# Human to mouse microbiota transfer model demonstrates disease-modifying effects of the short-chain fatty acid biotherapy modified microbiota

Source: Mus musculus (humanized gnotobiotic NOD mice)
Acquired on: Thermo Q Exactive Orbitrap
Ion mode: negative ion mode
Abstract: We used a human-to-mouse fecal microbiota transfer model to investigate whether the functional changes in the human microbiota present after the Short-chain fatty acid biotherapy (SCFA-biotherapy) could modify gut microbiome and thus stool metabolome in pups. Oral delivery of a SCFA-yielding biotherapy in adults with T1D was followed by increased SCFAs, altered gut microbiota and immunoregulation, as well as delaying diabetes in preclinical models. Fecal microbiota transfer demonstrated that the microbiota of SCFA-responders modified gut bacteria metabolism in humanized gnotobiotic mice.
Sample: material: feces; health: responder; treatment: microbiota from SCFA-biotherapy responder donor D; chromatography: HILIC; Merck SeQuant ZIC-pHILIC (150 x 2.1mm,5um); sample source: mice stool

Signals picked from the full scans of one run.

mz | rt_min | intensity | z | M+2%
273.0380 | 10.27 | 7.5e5 | - | -
107.0500 | 10.27 | 3.5e5 | - | -
338.0892 | 10.27 | 2.8e5 | - | -
281.1140 | 10.28 | 7.7e5 | - | -
480.1708 | 10.28 | 3.6e5 | - | -
191.0199 | 10.28 | 3.0e5 | - | -
91.0398 | 10.30 | 2.2e6 | - | -
220.0725 | 10.30 | 9.5e5 | - | -
211.0199 | 10.30 | 8.0e5 | - | -
147.0662 | 10.30 | 6.5e5 | - | -
196.0722 | 10.30 | 4.6e5 | - | -
174.0030 | 10.30 | 4.0e5 | - | -
355.1978 | 10.30 | 3.3e5 | - | -
373.1132 | 10.30 | 3.0e5 | - | -
249.0613 | 10.31 | 1.8e6 | - | -
176.0464 | 10.31 | 7.9e5 | - | -
363.1080 | 10.31 | 6.3e5 | - | -
158.0640 | 10.31 | 5.3e5 | - | -
141.0191 | 10.31 | 4.1e5 | - | -
172.0148 | 10.31 | 2.7e5 | - | -
209.0473 | 10.31 | 2.7e5 | - | -
231.1236 | 10.33 | 2.5e6 | - | -
202.0523 | 10.33 | 2.2e6 | - | -
213.0325 | 10.33 | 9.3e5 | - | -
307.0853 | 10.33 | 7.4e5 | - | -
262.0931 | 10.33 | 6.9e5 | - | -
404.1659 | 10.33 | 5.5e5 | - | -
293.0875 | 10.33 | 4.4e5 | - | -
663.3629 | 10.33 | 4.2e5 | - | -
273.1815 | 10.33 | 3.9e5 | - | -
257.1141 | 10.33 | 3.6e5 | - | -
228.0059 | 10.33 | 3.4e5 | - | -
508.1649 | 10.33 | 2.8e5 | - | -
677.4937 | 10.33 | 2.6e5 | - | -
228.0987 | 10.34 | 1.5e6 | - | -
438.1612 | 10.34 | 6.1e5 | - | -
153.0390 | 10.34 | 5.1e5 | - | -
155.0824 | 10.34 | 4.8e5 | - | -
195.0660 | 10.34 | 4.6e5 | - | -
465.1725 | 10.34 | 4.1e5 | - | -
